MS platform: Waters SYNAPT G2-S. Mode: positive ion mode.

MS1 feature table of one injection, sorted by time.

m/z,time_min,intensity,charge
831.674,4.54,4.0e2,-
762.629,4.59,4.0e2,-
88.068,4.59,3.5e2,-
842.698,4.59,3.2e2,-
431.399,4.59,3.1e2,-
289.255,4.62,3.5e2,-
285.334,4.62,3.2e2,-
904.874,4.62,2.8e2,-
538.553,4.62,2.4e2,-
851.823,4.66,4.6e2,-
409.189,4.66,4.3e2,-
227.198,4.66,4.2e2,-
894.875,4.66,3.8e2,-
972.887,4.66,3.7e2,-
903.814,4.66,3.3e2,-
878.854,4.69,5.4e2,-
883.753,4.69,4.1e2,-
593.459,4.69,4.1e2,-
327.203,4.69,3.5e2,-
371.069,4.69,2.6e2,-
881.870,4.72,5.2e2,-
866.863,4.72,4.9e2,-
171.144,4.72,4.9e2,-
1022.354,4.72,4.1e2,-
461.159,4.72,4.0e2,-
788.648,4.72,3.7e2,-
923.252,4.72,3.1e2,-
943.834,4.76,5.0e2,-
409.289,4.76,5.0e2,-
202.176,4.76,4.9e2,-
955.847,4.76,4.5e2,1
516.553,4.76,4.1e2,-
712.705,4.76,3.7e2,-
949.323,4.81,5.5e2,-
948.325,4.81,5.3e2,-
873.306,4.81,5.0e2,-
282.279,4.81,4.9e2,-
357.071,4.81,4.2e2,-
902.319,4.81,3.9e2,-
59.053,4.81,3.9e2,-
721.524,4.81,3.9e2,-
777.656,4.81,3.5e2,-
1021.355,4.81,2.9e2,-
346.351,4.85,3.5e2,-
570.615,4.85,3.2e2,-
580.559,4.88,5.2e2,-
836.261,4.88,5.0e2,-
321.132,4.88,3.8e2,-
923.785,4.88,3.1e2,-
566.581,4.91,5.3e2,-
762.632,4.91,5.2e2,-
927.804,4.91,5.0e2,-
314.285,4.91,4.4e2,-
740.702,4.91,4.2e2,-
668.679,4.91,4.0e2,-
935.930,4.91,3.8e2,-
675.223,4.95,5.2e2,-
286.310,4.95,4.0e2,-
840.818,4.95,2.9e2,-
962.953,4.98,5.1e2,-
549.503,4.98,5.1e2,-
907.889,4.98,5.0e2,-
309.041,4.98,4.0e2,-
520.344,4.98,3.9e2,-
593.460,4.98,3.9e2,-
862.751,4.98,3.3e2,-
259.281,5.04,3.5e2,-
949.324,5.07,4.6e2,-
654.626,5.07,4.5e2,-
133.080,5.07,4.4e2,-
870.738,5.07,3.7e2,-
876.843,5.07,2.6e2,-
388.400,5.10,5.5e2,-
930.827,5.10,5.5e2,-
886.760,5.10,5.1e2,-
794.752,5.10,4.5e2,-
866.855,5.10,4.4e2,-
641.615,5.10,4.2e2,-
911.293,5.10,4.0e2,-
856.716,5.10,4.0e2,-
836.801,5.10,3.9e2,-
430.252,5.10,3.2e2,-
580.552,5.14,5.0e2,-
916.813,5.14,4.7e2,-
694.650,5.14,4.2e2,-
631.572,5.14,3.8e2,-
927.822,5.14,3.7e2,-
883.749,5.14,3.4e2,-
902.815,5.17,5.4e2,-
936.931,5.17,4.1e2,-
848.723,5.17,3.5e2,-
604.551,5.20,5.4e2,-
641.609,5.20,4.7e2,-
313.366,5.20,4.6e2,-
282.277,5.20,4.1e2,-
666.627,5.20,3.9e2,-
430.096,5.20,3.4e2,-
910.285,5.20,3.2e2,-
712.240,5.26,4.2e2,-
370.335,5.26,3.2e2,-
